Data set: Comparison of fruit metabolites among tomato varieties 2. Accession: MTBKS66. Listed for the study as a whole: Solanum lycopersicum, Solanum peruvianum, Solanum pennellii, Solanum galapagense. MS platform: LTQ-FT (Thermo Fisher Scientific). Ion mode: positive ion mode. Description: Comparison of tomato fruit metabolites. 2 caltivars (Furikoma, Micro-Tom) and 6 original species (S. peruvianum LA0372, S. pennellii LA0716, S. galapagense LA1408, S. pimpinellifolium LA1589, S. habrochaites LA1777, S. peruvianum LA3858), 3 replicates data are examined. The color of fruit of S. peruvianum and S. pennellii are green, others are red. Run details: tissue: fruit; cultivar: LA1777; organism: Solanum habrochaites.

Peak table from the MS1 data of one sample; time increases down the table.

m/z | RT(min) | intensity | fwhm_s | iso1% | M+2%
810.397 | 4.68 | 9.8e4 | 30 | 40 | -
265.954 | 4.68 | 7.2e4 | 30 | - | -
1101.707 | 4.68 | 7.0e4 | 94 | - | -
810.419 | 4.71 | 1.1e6 | 65 | 89 | -
308.001 | 4.71 | 6.4e5 | 52 | 10 | 85
311.996 | 4.71 | 1.9e5 | 30 | 10 | -
818.420 | 4.71 | 8.3e4 | 44 | - | -
610.289 | 4.79 | 4.7e5 | 10 | - | -
235.181 | 4.79 | 3.2e5 | 25 | - | -
818.921 | 4.79 | 6.8e4 | 42 | - | -
311.002 | 4.82 | 6.8e4 | 8 | - | -
235.181 | 4.88 | 2.3e5 | 7 | - | -
311.997 | 4.96 | 1.1e5 | 7 | - | -
310.000 | 5.07 | 3.2e5 | 13 | - | -
235.181 | 5.24 | 2.6e5 | 7 | - | -
235.181 | 5.41 | 2.8e5 | 39 | 2 | -
308.001 | 5.44 | 5.8e5 | 15 | 10 | -
610.286 | 5.44 | 4.2e5 | 24 | - | -
810.898 | 5.44 | 8.5e4 | 22 | 54 | -
267.951 | 5.44 | 6.7e4 | 18 | - | -
235.181 | 5.52 | 2.4e5 | 7 | - | -
810.427 | 5.55 | 5.4e5 | 7 | - | -
310.000 | 5.55 | 3.1e5 | 7 | - | -
610.291 | 5.55 | 2.9e5 | 7 | - | -
311.997 | 5.55 | 1.1e5 | 10 | - | -
235.181 | 5.66 | 2.5e5 | 10 | 15 | -
308.001 | 5.74 | 4.3e5 | 32 | - | -
235.181 | 5.74 | 2.3e5 | 14 | - | -
311.997 | 5.91 | 1.1e5 | 10 | 11 | -
235.181 | 6.00 | 2.5e5 | 17 | - | -
810.450 | 6.14 | 6.6e5 | 9 | - | -
235.183 | 6.14 | 5.9e5 | 10 | - | -
649.219 | 6.19 | 5.8e5 | 10 | 27 | 4
472.167 | 6.19 | 7.6e4 | 7 | - | -
325.112 | 6.22 | 7.4e6 | 12 | 9 | 1
487.167 | 6.22 | 1.5e5 | 12 | 19 | -
204.087 | 6.28 | 7.2e4 | 9 | - | -
810.416 | 6.37 | 1.2e5 | 12 | 87 | -
235.181 | 6.42 | 1.9e5 | 22 | 15 | -
381.079 | 6.42 | 1.5e5 | 32 | 10 | -
723.196 | 6.42 | 9.2e4 | 16 | 21 | -
343.123 | 6.48 | 2.8e5 | 5 | 14 | -
505.176 | 6.51 | 1.2e5 | 20 | 22 | -
1198.414 | 6.51 | 7.5e4 | 17 | - | -
847.293 | 6.51 | 7.0e4 | 24 | - | -
649.219 | 6.54 | 1.9e5 | 13 | 24 | -
487.166 | 6.54 | 1.3e5 | 15 | - | -
325.116 | 6.54 | 1.2e5 | 9 | - | -
667.230 | 6.57 | 7.1e4 | 19 | - | -
204.087 | 6.60 | 8.9e4 | 17 | - | -
523.187 | 6.60 | 8.4e4 | 22 | 26 | -
685.239 | 6.63 | 3.7e5 | 22 | 25 | 7
1027.357 | 6.63 | 2.3e5 | 20 | 38 | -
360.151 | 6.63 | 1.1e5 | 11 | 15 | -
1369.473 | 6.63 | 1.1e5 | 17 | 65 | 21
1198.916 | 6.63 | 7.1e4 | 17 | 26 | -
677.180 | 6.73 | 1.7e5 | 9 | 22 | -
360.150 | 6.73 | 1.2e5 | 40 | 14 | -
235.181 | 6.76 | 1.9e5 | 29 | 15 | -
335.064 | 6.76 | 1.8e5 | 7 | - | -
593.192 | 6.76 | 1.5e5 | 9 | 23 | -
326.116 | 6.79 | 7.3e4 | 13 | - | -
378.035 | 6.82 | 2.6e5 | 31 | - | -
235.180 | 6.85 | 2.0e5 | 35 | 14 | -
381.079 | 6.85 | 8.3e4 | 19 | - | -
607.171 | 6.88 | 1.5e5 | 9 | 22 | -
376.038 | 6.97 | 2.6e5 | 31 | - | -
158.081 | 7.03 | 7.6e4 | 8 | - | -
607.208 | 7.11 | 1.3e5 | 7 | - | -
159.113 | 7.19 | 2.3e5 | 5 | - | -
460.201 | 7.22 | 1.2e5 | 7 | 20 | -
366.284 | 7.22 | 7.0e4 | 11 | - | -
380.032 | 7.41 | 8.0e4 | 7 | - | -
235.180 | 7.49 | 1.8e5 | 22 | 16 | -
610.283 | 7.58 | 1.4e5 | 558 | - | -
380.032 | 7.60 | 8.2e4 | 15 | 19 | -
235.180 | 7.71 | 1.7e5 | 22 | - | -
235.180 | 7.94 | 1.9e5 | 15 | - | -
380.032 | 8.02 | 8.6e4 | 30 | - | -
235.181 | 8.30 | 1.7e5 | 7 | - | -
235.180 | 8.50 | 1.9e5 | 15 | - | -
811.415 | 8.55 | 7.7e4 | 121 | - | -
380.033 | 8.55 | 7.6e4 | 8 | - | -
235.180 | 8.58 | 1.9e5 | 12 | 16 | -
810.412 | 8.61 | 1.9e5 | 124 | 86 | -
235.180 | 8.86 | 1.9e5 | 20 | 15 | -
235.180 | 9.09 | 1.9e5 | 12 | - | -
380.032 | 9.12 | 8.5e4 | 73 | - | -
234.061 | 9.23 | 9.6e4 | 14 | 10 | -
234.061 | 9.29 | 1.1e5 | 28 | 9 | -
380.033 | 9.29 | 8.5e4 | 7 | - | -
210.061 | 9.38 | 7.7e4 | 13 | - | -
235.180 | 9.53 | 1.8e5 | 28 | 16 | -
235.181 | 9.64 | 1.7e5 | 11 | - | -
235.180 | 9.80 | 1.8e5 | 26 | - | -
348.070 | 9.86 | 6.3e5 | 5 | - | -
235.181 | 10.07 | 1.4e5 | 8 | - | -
210.061 | 10.07 | 8.5e4 | 10 | - | -
193.034 | 10.10 | 1.0e5 | 17 | - | -
385.061 | 10.10 | 9.8e4 | 16 | 11 | -
234.061 | 10.14 | 2.5e5 | 10 | 7 | -
193.034 | 10.14 | 1.1e5 | 16 | - | -
210.061 | 10.17 | 7.4e4 | 23 | 11 | -
235.180 | 10.24 | 1.7e5 | 14 | - | -
234.061 | 10.27 | 8.3e4 | 10 | - | -
235.180 | 10.43 | 1.7e5 | 20 | - | -
235.180 | 10.63 | 1.8e5 | 23 | 14 | -
235.180 | 11.19 | 1.8e5 | 23 | 16 | -
235.181 | 11.40 | 1.7e5 | 8 | - | -
235.181 | 11.57 | 1.7e5 | 8 | - | -
173.128 | 11.81 | 1.4e5 | 12 | 16 | -
173.128 | 11.87 | 2.4e5 | 6 | 9 | -
173.128 | 11.92 | 2.2e5 | 13 | 10 | -
235.180 | 12.00 | 1.9e5 | 25 | 14 | -
526.202 | 12.13 | 1.3e5 | 8 | 28 | -
339.154 | 12.16 | 4.4e6 | 7 | 15 | 1
268.104 | 12.16 | 9.3e5 | 7 | 10 | -
179.118 | 12.16 | 1.9e5 | 7 | - | -
173.128 | 12.16 | 1.0e5 | 7 | - | -
268.104 | 12.18 | 8.7e5 | 8 | 10 | -
173.128 | 12.21 | 2.7e5 | 5 | - | -
138.091 | 12.21 | 7.4e4 | 17 | - | -
179.118 | 12.24 | 4.0e5 | 9 | 11 | -
173.128 | 12.24 | 3.1e5 | 10 | - | -
235.181 | 12.36 | 1.5e5 | 11 | - | -
235.180 | 12.42 | 1.8e5 | 7 | - | -
284.099 | 12.45 | 7.6e5 | 7 | 10 | -
235.180 | 12.48 | 2.0e5 | 11 | - | -
235.181 | 12.54 | 2.0e5 | 7 | - | -
235.180 | 12.82 | 2.1e5 | 21 | - | -
235.180 | 12.92 | 2.2e5 | 12 | - | -
277.092 | 12.95 | 2.3e5 | 8 | 12 | -
277.092 | 12.99 | 1.8e5 | 12 | 15 | -
235.180 | 13.19 | 2.2e5 | 22 | - | -
352.160 | 13.19 | 1.0e5 | 8 | - | -
286.092 | 13.38 | 1.8e5 | 8 | - | -
374.108 | 13.61 | 2.3e5 | 8 | - | -
631.198 | 13.64 | 1.0e5 | 8 | - | -
235.181 | 13.94 | 2.1e5 | 8 | - | -
425.155 | 14.11 | 7.2e4 | 6 | - | -
235.180 | 14.14 | 2.5e5 | 22 | - | -
382.171 | 14.17 | 7.4e4 | 6 | - | -
380.032 | 14.21 | 9.4e4 | 93 | - | -
166.086 | 14.21 | 8.3e4 | 8 | - | -
609.280 | 14.24 | 4.0e5 | 560 | - | -
166.086 | 14.24 | 1.6e5 | 8 | 12 | -
207.113 | 14.27 | 2.7e5 | 10 | - | -
235.180 | 14.34 | 2.5e5 | 16 | 15 | -
302.113 | 14.37 | 7.7e4 | 8 | - | -
723.176 | 14.37 | 6.9e4 | 16 | 38 | -
235.181 | 14.65 | 2.6e5 | 11 | 15 | -
380.032 | 14.69 | 9.8e4 | 43 | - | -
235.180 | 14.72 | 2.6e5 | 19 | 15 | -
517.155 | 15.03 | 5.9e5 | 8 | 22 | -
376.039 | 15.03 | 3.3e5 | 10 | - | -
235.180 | 15.06 | 2.7e5 | 20 | - | -
427.136 | 15.09 | 1.7e5 | 8 | - | -
380.033 | 15.13 | 8.9e4 | 14 | - | -
332.134 | 15.16 | 8.4e4 | 8 | - | -
333.118 | 15.16 | 7.2e4 | 8 | - | -
413.157 | 15.19 | 1.4e5 | 8 | - | -
235.180 | 15.22 | 3.0e5 | 14 | - | -
235.180 | 15.53 | 2.8e5 | 27 | 14 | -
380.032 | 15.57 | 9.8e4 | 45 | 18 | -
163.123 | 15.74 | 3.0e5 | 11 | - | -
660.169 | 15.79 | 3.1e5 | 6 | 28 | -
265.154 | 15.82 | 1.0e6 | 8 | 14 | -
235.180 | 15.82 | 2.4e5 | 10 | - | -
609.270 | 16.04 | 7.1e4 | 37 | 37 | -
376.038 | 16.08 | 3.6e5 | 79 | - | -
378.035 | 16.08 | 3.3e5 | 248 | 15 | -
235.180 | 16.08 | 3.0e5 | 22 | - | -
810.413 | 16.08 | 2.1e5 | 368 | 92 | -
517.155 | 16.18 | 1.1e5 | 8 | 20 | -
343.102 | 16.25 | 3.1e5 | 6 | 14 | -
384.129 | 16.25 | 2.9e5 | 8 | 4 | -
415.172 | 16.35 | 4.4e5 | 8 | 18 | -
415.173 | 16.37 | 4.7e5 | 9 | 17 | -
235.181 | 16.37 | 3.0e5 | 31 | - | -
549.209 | 16.43 | 7.0e5 | 7 | 28 | -
689.231 | 16.43 | 4.9e5 | 7 | 33 | 5
345.118 | 16.43 | 4.0e5 | 9 | 12 | -
205.097 | 16.43 | 2.7e5 | 7 | - | -
507.172 | 16.43 | 2.0e5 | 7 | 19 | -
893.323 | 16.43 | 1.5e5 | 7 | - | -
362.145 | 16.43 | 1.3e5 | 11 | 16 | -
549.200 | 16.43 | 1.1e5 | 7 | 23 | -
706.258 | 16.43 | 8.8e4 | 7 | - | -
789.320 | 16.46 | 7.2e4 | 9 | - | -
445.207 | 16.50 | 1.3e5 | 8 | - | -
380.033 | 16.56 | 7.9e4 | 10 | - | -
207.148 | 16.59 | 1.1e5 | 9 | - | -
265.155 | 16.62 | 4.5e5 | 6 | 16 | -
690.180 | 16.64 | 1.1e5 | 6 | - | -
207.149 | 16.66 | 1.3e6 | 6 | 1 | -
207.149 | 16.72 | 7.5e5 | 7 | 22 | -
431.118 | 16.72 | 1.1e5 | 8 | - | -
235.180 | 16.77 | 3.1e5 | 20 | 15 | -
376.038 | 16.84 | 3.7e5 | 41 | - | -
378.035 | 16.84 | 3.3e5 | 35 | - | -
